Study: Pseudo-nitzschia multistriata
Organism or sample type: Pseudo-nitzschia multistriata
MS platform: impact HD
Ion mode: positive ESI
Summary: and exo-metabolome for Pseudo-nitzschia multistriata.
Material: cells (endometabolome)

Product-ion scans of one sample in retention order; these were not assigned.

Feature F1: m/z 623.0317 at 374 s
623.0330 999
540.0030 828
477.9859 277
558.0140 270
475.9890 229
393.9630 202
455.9814 183
413.9718 127
415.9637 121
331.9424 107
541.0089 102
351.9497 89
287.9303 59
353.9463 51
248.9619 51
602.0220 50
289.9297 48
411.9772 47
395.9615 45
476.9900 45
433.9781 40
559.0151 40
333.9386 40
478.9793 37
373.9544 36
457.9747 36
371.9588 34
329.9474 32

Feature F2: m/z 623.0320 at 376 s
623.0330 999
540.0033 954
477.9831 346
558.0142 296
475.9875 258
393.9610 184
455.9790 182
415.9650 158
413.9703 117
541.0052 95
331.9401 90
457.9785 66
351.9493 62
289.9295 61
559.0171 53
125.9587 52
291.9202 50
352.9347 45
395.9557 39
311.9343 38
332.9267 38
290.9133 38
353.9487 36
204.9511 36

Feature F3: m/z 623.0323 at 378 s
540.0030 999
623.0334 876
558.0156 346
477.9849 286
475.9879 204
393.9622 203
455.9819 175
413.9654 141
415.9635 134
331.9418 99
289.9286 90
541.0059 88
478.9779 72
333.9391 62
351.9500 54
559.0189 53
373.9523 53
457.9755 53
291.9251 47
290.9111 47
329.9435 45
311.9360 44
269.9194 44
204.9530 42
411.9765 38
395.9606 35
125.9613 35

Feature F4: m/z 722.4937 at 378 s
495.2621 999
551.3273 921
607.3915 547
663.4583 390
552.3276 330
608.4005 295
549.4861 275
496.2617 265
685.4390 197
664.4575 193
439.1966 136
547.4663 130
550.4824 111
237.2015 76
609.3973 67
548.4810 65
184.0492 56
136.0917 54
553.3299 45
497.2692 43
281.2327 42
554.3395 42
383.1360 42
551.4907 38

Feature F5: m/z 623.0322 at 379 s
623.0310 999
540.0037 896
558.0144 351
477.9838 322
475.9872 223
393.9630 213
455.9809 198
413.9707 161
415.9656 117
541.0063 117
331.9421 95
290.9136 68
351.9496 65
289.9303 65
353.9480 61
395.9571 60
457.9703 57
245.9179 48
559.0155 47
411.9728 47
269.9198 46
329.9472 45
125.9606 44
291.9253 39
333.9427 38
349.9560 37
478.9854 36
391.9664 34

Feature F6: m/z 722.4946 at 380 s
551.3265 999
495.2619 846
607.3926 723
552.3289 399
608.3891 386
549.4897 308
663.4576 295
496.2678 249
439.1993 237
547.4733 175
664.4614 164
685.4383 153
548.4778 131
550.4909 125
184.0500 118
609.3907 96
553.3268 95
95.0498 90
686.4382 51
237.2025 49
334.2206 49
375.2081 45
384.1313 45
606.3104 44
547.1303 42
383.1339 41
149.1051 40

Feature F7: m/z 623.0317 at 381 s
540.0029 999
623.0324 963
477.9830 368
558.0152 358
393.9606 232
475.9894 213
455.9829 181
415.9652 172
541.0035 158
331.9418 140
413.9673 119
351.9505 87
289.9275 61
457.9758 59
395.9546 57
269.9191 52
333.9390 50
478.9813 49
245.9190 48
371.9577 48
287.9326 44
349.9536 40
353.9454 39
290.9126 38
329.9446 36
559.0172 36
291.9274 35
309.9366 35

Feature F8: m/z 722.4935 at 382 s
551.3247 999
495.2643 826
607.3928 704
608.3943 426
663.4562 407
552.3239 393
496.2664 302
664.4510 191
547.4719 180
549.4867 168
439.1978 162
548.4788 77
553.3320 72
550.4865 71
314.2664 58
609.4024 58
685.4395 57
497.2697 53
383.1337 49
311.2437 47
363.1649 36
237.0922 35
551.4901 35
121.0682 34
483.3493 33
440.2009 31

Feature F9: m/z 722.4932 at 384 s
495.2620 999
551.3271 763
607.3900 763
552.3292 424
663.4554 390
496.2676 342
608.3978 335
664.4628 199
439.1917 165
685.4377 152
547.4724 149
497.2747 110
553.3373 83
609.3989 80
549.4791 79
548.4752 79
440.2003 65
550.4847 50
81.0319 49
237.1997 41
686.4375 37
383.1253 35
137.1042 34
121.0690 33
123.0487 33
184.0506 33
239.2130 32
169.0591 31

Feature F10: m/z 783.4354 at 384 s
557.4161 999
124.0551 750
551.3268 578
495.2643 553
122.0653 457
607.3951 399
663.4551 340
558.4178 283
184.0509 256
555.3964 199
552.3284 168
556.4031 120
230.9724 117
185.0533 114
347.2110 113
325.2227 107
608.3899 106
285.2299 101
496.2625 97
551.2582 91
248.9904 90
123.0091 88
109.0688 83
573.2403 83
311.2468 79
123.0641 77
348.2133 75
664.4535 66

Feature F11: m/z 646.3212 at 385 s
231.9240 999
254.9419 948
236.9288 455
233.9196 443
115.9315 370
156.9630 369
213.9132 335
256.9373 225
397.2273 188
133.9463 178
238.9235 176
215.9071 167
472.3025 166
117.9283 151
195.8993 129
453.2750 126
158.9610 115
423.2457 99
421.2309 91
235.9143 89
399.2343 88
425.2566 83
249.9390 78
197.8937 75
459.2832 70
211.9120 67
131.9434 64
643.5338 62

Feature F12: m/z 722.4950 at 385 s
495.2628 999
551.3250 908
607.3917 869
663.4567 428
608.3929 378
552.3277 354
496.2646 301
439.1957 237
664.4590 201
547.4760 154
549.4890 142
685.4400 110
548.4775 65
553.3314 58
497.2693 53
440.1966 52
550.4913 45
123.0496 44
135.0869 42
609.3975 42
184.0517 41
665.4485 33
95.0499 31
554.3322 31
686.4311 30
177.1400 28
109.0688 27
311.2453 24

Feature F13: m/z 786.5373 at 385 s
124.0557 999
551.3267 759
557.4160 701
607.3951 619
495.2646 485
558.4181 453
608.3962 377
663.4549 346
122.0633 244
194.9820 227
552.3275 220
664.4521 188
496.2682 140
347.2107 134
125.0599 133
439.1934 132
559.4210 122
783.4387 117
149.1055 80
127.0928 78
440.1873 70
609.4127 70
665.4796 69
245.2043 63
552.2530 63
230.9735 61
135.0861 59
259.1938 59

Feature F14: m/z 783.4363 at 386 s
557.4169 999
551.3276 442
124.0561 428
607.3924 352
495.2603 301
558.4257 270
663.4603 222
122.0636 214
184.0485 212
608.3984 203
496.2678 126
325.2208 124
664.4528 118
783.4344 103
125.0636 101
552.3328 97
555.3982 89
230.9724 88
307.2130 81
559.4143 61
123.0598 57
185.0560 54
553.2491 53
551.2399 52
781.4332 50
345.1938 50
561.4730 43
285.2308 42

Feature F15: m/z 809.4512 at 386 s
583.4324 999
584.4381 288
809.4533 191
184.0480 158
585.4394 103
581.4141 91
806.4247 87
185.0571 59
351.2389 57
807.4324 48
347.2088 44
186.0560 42
374.2285 42
805.4246 39
341.0367 38
373.2239 37
325.2224 36
349.2222 36
339.1696 35
311.2398 34
411.1975 31

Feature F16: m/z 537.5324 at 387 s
282.2645 999
283.2688 167
281.2785 120
299.2933 103
363.1621 74
251.0300 36
300.2957 29
124.0565 25
364.1695 25
254.2308 23

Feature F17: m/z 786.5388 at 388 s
124.0555 999
551.3266 703
557.4155 647
607.3919 593
495.2592 552
663.4589 477
122.0660 364
558.4218 357
194.9796 345
552.3273 254
608.3907 154
439.1992 141
664.4550 140
783.4359 123
347.2115 117
496.2631 104
184.0505 101
595.4717 98
260.1924 84
784.4424 80
123.0657 76
307.2177 64
551.2584 61
665.4587 59
125.0596 56
553.3324 56
559.4341 55
487.2352 54

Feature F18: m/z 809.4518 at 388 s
583.4323 999
584.4380 294
184.0493 270
809.4569 255
351.2398 118
325.2223 85
230.9710 53
585.4443 51
807.4456 51
347.2026 48
582.4251 48
626.4468 46
345.1909 44
581.4130 44
577.2081 43
373.2242 38
551.2442 37
806.4249 34
577.2709 33
355.2206 29
578.2675 29
353.2550 28

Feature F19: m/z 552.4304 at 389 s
145.0720 999
119.0540 812
159.0900 758
133.0706 724
157.0749 664
147.0894 641
142.9101 610
95.0498 566
121.0694 518
105.0362 447
175.1213 409
109.0672 406
123.0856 397
197.1093 397
161.1046 394
173.1086 386
187.1244 368
211.1299 359
183.0916 348
177.1390 344
81.0310 330
163.1223 319
135.0865 289
241.1742 281
93.0349 266
107.0520 264
550.6289 257
196.1000 255

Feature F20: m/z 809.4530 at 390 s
583.4330 999
584.4340 349
809.4520 139
585.4413 90
184.0524 87
325.2263 83
806.4214 75
230.9718 53
373.2253 52
345.2071 51
586.4351 44
807.4173 43
313.2600 38
353.2568 34
551.2458 34
347.2093 29
185.0503 27
273.1710 26
271.1014 25
581.4178 23

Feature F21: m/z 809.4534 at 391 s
583.4318 999
584.4338 422
184.0524 165
809.4475 138
585.4457 68
806.4342 55
345.1960 51
325.2297 47
373.2256 47
299.1871 41
807.4141 31
351.2458 31
347.2116 30
551.2476 30
230.9745 29
579.2805 29
625.4463 28
248.9848 28
334.2283 27
577.2538 26
581.4112 26
185.0586 24
333.2289 23
547.4607 23
571.2314 23
146.1269 22
212.9607 22

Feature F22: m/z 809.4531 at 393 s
583.4331 999
584.4364 355
184.0494 176
809.4512 167
345.1936 77
585.4380 74
374.2276 53
325.2266 45
599.2534 41
579.2838 40
230.9740 37
551.2409 31
563.4692 30
346.1852 25
510.3544 25
198.9570 25
806.4316 25
133.0712 24
323.0312 24
571.2135 23
581.4230 23
555.2181 23
805.4144 21
353.2488 21
586.4429 21
587.4611 21

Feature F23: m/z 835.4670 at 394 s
609.4466 999
610.4529 599
835.4666 287
832.4338 172
399.2401 142
611.4539 126
833.4409 124
400.2463 75
624.2874 60
625.2849 53
193.1006 50
326.2284 50
325.2189 50
249.9870 46
831.4846 45
551.3243 42

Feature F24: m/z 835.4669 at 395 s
609.4460 999
610.4515 385
832.4287 218
399.2420 132
611.4642 95
833.4340 58
140.9190 55
285.2196 44
172.1507 41
832.5140 39
831.4316 38
325.1979 37
184.0458 33
535.2133 33
625.2697 33
111.0814 31

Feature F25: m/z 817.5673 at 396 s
817.5665 999
539.2628 881
540.2666 267
538.2550 234
285.2268 108
541.2687 88
307.2168 41
442.3674 39
374.9804 31
211.1835 30
559.2003 28
153.1122 27
411.0002 27
376.9698 25

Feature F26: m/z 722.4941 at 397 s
551.3270 999
495.2618 950
607.3912 833
663.4547 469
608.3945 378
552.3302 370
496.2640 268
664.4589 240
439.1960 196
685.4377 107
609.3985 83
553.3307 56
665.4612 55
497.2670 51
440.2021 48
383.1314 35
686.4393 29

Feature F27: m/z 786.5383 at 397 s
124.0558 999
607.3900 705
551.3251 650
495.2615 524
122.0652 436
663.4534 376
608.3947 338
552.3284 248
496.2650 184
664.4590 182
439.1975 97
609.4017 62
125.0587 61
123.0692 59
557.4125 50
665.4631 47
553.3309 42
497.2666 40
194.9807 38
440.2003 36
559.4341 31
285.2223 24
558.4175 24
127.0933 23

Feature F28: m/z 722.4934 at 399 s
551.3262 999
495.2616 938
607.3910 796
663.4551 456
552.3299 382
608.3934 366
496.2648 284
664.4582 226
439.1976 199
685.4377 128
609.3957 76
553.3328 64
497.2671 51
440.1998 50
665.4637 44
383.1320 32
686.4381 26

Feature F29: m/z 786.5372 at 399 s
124.0557 999
551.3263 775
607.3904 618
495.2609 613
663.4547 397
122.0649 387
552.3304 243
608.3928 237
496.2668 186
664.4583 184
439.1967 106
125.0595 94
609.3965 66
553.3326 57
559.4332 53
440.1993 37
665.4575 33
123.0656 31
560.4358 27
127.0936 27
557.4196 23

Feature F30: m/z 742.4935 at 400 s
495.2626 999
551.3256 773
607.3941 762
663.4540 419
194.9804 388
552.3292 347
608.3971 338
664.4575 279
496.2638 229
80.0112 188
439.1958 180
609.3907 109
553.3350 107
497.2716 67
549.4878 62
685.4391 51
665.4389 50
569.4604 44
175.1224 44

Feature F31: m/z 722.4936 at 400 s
495.2620 999
551.3260 961
607.3909 808
663.4556 357
552.3304 345
496.2648 330
608.3938 285
439.1972 198
664.4576 186
685.4371 177
609.3984 82
553.3311 74
440.2005 71
497.2690 60
665.4640 42
686.4375 38
383.1285 30

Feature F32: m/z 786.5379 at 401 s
124.0560 999
551.3253 732
607.3901 630
122.0650 516
495.2624 501
663.4531 340
552.3275 250
608.3978 226
496.2649 225
664.4652 160
559.4298 116
557.4185 85
560.4343 83
439.1944 78
123.0678 76
194.9793 69
553.3259 66
665.4621 47
609.3950 42
125.0574 36
325.2232 31
127.0937 28
184.0477 26
231.1593 25
558.4217 22
497.2737 21
440.1946 20

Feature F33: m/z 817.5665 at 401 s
817.5660 999
539.2609 733
538.2568 584
540.2663 326
537.2444 218
466.2294 116
374.9795 110
285.2278 103
465.2226 94
478.2679 70
519.2378 65
451.2048 57
467.2374 43
583.1823 40
494.2688 35
585.1815 35
538.1679 34
541.2666 34
421.2293 30
475.2362 28
479.2331 27
522.6083 26
552.3255 26
394.9786 26
510.2359 26
262.2400 24
309.2253 23

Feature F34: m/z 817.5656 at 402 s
817.5650 999
538.2558 581
539.2598 579
537.2479 262
540.2633 172
465.2222 124
466.2293 113
451.2072 50
494.2633 50
541.2664 43
467.2292 42
285.2276 38
478.2646 36
479.2760 32
384.1804 21
493.2631 21
583.1812 21
286.2307 21
262.9153 20
609.1893 20
262.2325 19
527.1745 18

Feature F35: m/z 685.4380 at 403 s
685.4362 999
683.4291 50

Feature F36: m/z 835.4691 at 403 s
609.4470 999
610.4501 562
833.4454 179
325.2226 135
835.4806 130
832.4339 127
399.2406 116
611.4508 115
831.4383 93
533.2170 91
185.0519 68
579.2233 54

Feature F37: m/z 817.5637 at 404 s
817.5613 999
538.2542 931
539.2614 690
466.2325 317
537.2454 298
465.2245 284
285.2288 138
540.2679 92
494.2757 70
392.9912 56
525.1573 52
167.0449 50
286.2127 43
451.1944 41
541.2759 37
479.2548 37
603.2041 37
376.9769 35
475.2568 34

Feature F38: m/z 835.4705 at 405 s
609.4495 999
610.4475 229
832.4318 171
835.4698 159
833.4484 143
399.2467 103
184.0500 99
185.0522 67
612.4646 67
479.2191 63
86.0596 53
194.9817 50
179.0447 49

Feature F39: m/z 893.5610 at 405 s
539.2387 999
540.2446 392
615.2581 346
616.2610 189
541.2479 159
893.5591 156
372.9761 45
311.2571 44
427.2003 41
542.2288 41
612.2529 41
94.9074 39

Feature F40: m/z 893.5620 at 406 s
539.2390 999
540.2446 355
893.5655 238
615.2579 168
541.2460 91
616.2639 55
542.2495 44
612.2402 37
551.2207 32
311.2463 30
359.2403 30
641.2039 29

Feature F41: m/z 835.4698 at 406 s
609.4507 999
610.4480 460
833.4492 313
611.4573 179
832.4453 105
399.2395 84
831.4236 81
105.0344 71
326.2296 63
392.2174 56
123.0877 55

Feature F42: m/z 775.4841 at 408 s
775.4826 999
593.2765 305
184.0495 265
533.2546 138
594.2762 105
715.4541 66
716.4696 55
534.2518 37
595.2762 27
596.2797 22
607.3915 21
663.4530 20
185.0525 19
717.4600 18
123.0494 17
551.3194 16
743.4675 15
536.2634 14

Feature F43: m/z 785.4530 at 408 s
559.4339 999
124.0553 414
122.0651 317
551.3247 286
560.4391 280
495.2589 225
557.4196 209
607.3940 205
552.3306 162
608.3937 161
325.2198 158
349.2308 145
785.4559 121
194.9812 115
551.2490 114
663.4559 106
561.4282 84
496.2880 64
553.3350 55
479.2124 53
558.4137 51
480.2086 50
105.0354 48
343.0386 48
184.0500 47
607.4431 46
230.9756 45
326.2300 43

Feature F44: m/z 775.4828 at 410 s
775.4835 999
184.0495 585
593.2755 365
594.2844 107
715.4670 82
534.2527 81
533.2447 78
607.3942 71
575.2573 58
551.3333 51
716.4581 49
592.2623 46
717.4631 44

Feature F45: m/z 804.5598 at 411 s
184.0503 999
583.4362 149
579.2163 108
804.5643 71
124.9704 47
185.0547 45
555.2131 30
496.2771 28

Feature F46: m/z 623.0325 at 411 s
623.0324 999
540.0035 884
477.9849 406
558.0135 362
475.9892 241
393.9619 233
455.9846 185
413.9676 156
415.9651 143
331.9414 127
541.0076 110
289.9292 98
373.9542 66
287.9324 62
351.9472 62
353.9406 54
478.9865 52
457.9779 52
333.9346 49
394.9640 49
371.9575 48
291.9228 44
290.9132 42
559.0275 39
269.9190 36
354.9289 36
245.9189 35

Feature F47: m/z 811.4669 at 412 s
585.4464 999
583.4363 685
586.4446 370
809.4368 364
808.4336 312
584.4332 279
587.4532 140
353.2528 121
194.9782 117
351.2389 108
349.2238 102
556.2234 95
555.2104 71
266.9989 70
811.4694 70
325.2282 67
345.1854 65
230.9749 54
475.2410 54
579.2269 54

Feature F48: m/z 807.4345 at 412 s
184.0501 999
583.4321 624
807.4396 603
585.4459 317
185.0544 240
584.4357 112
579.2162 101
86.0597 73
805.4108 63
586.4375 57
805.5759 55
311.2476 55
325.2236 55
580.2285 55
579.2778 52
353.2519 49
555.2280 49
577.2371 47
146.1240 45
373.2256 45
804.5576 41
135.0857 36

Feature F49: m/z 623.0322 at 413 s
540.0051 999
623.0331 959
477.9850 364
558.0129 354
393.9622 228
455.9805 216
475.9887 211
415.9642 174
541.0082 142
413.9694 136
331.9414 112
289.9280 81
457.9746 80
351.9462 70
274.9223 54
478.9810 48
269.9206 47
373.9565 47
287.9351 47
394.9584 45
602.0226 43
290.9118 40
309.9412 40
411.9729 39
395.9602 37
311.9337 34
559.0200 34

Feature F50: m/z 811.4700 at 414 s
585.4484 999
583.4330 671
586.4498 461
809.4350 292
584.4344 276
808.4354 155
811.4658 152
353.2560 125
807.4379 91
325.2211 87
577.2669 71
311.2477 62
627.4588 58
347.2036 56
124.0582 54
587.4565 54
475.2278 52

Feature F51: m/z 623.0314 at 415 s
623.0330 999
540.0025 975
558.0145 382
477.9853 359
455.9823 236
393.9621 211
475.9878 207
413.9684 162
415.9633 142
331.9415 122
541.0056 103
289.9265 79
351.9495 70
247.9162 56
478.9794 55
309.9393 51
457.9771 48
291.9248 46
333.9354 46
391.9674 44
476.9861 44
416.9563 42
267.9224 42
559.0244 40
353.9454 40
290.9130 40
269.9216 39
435.9774 38
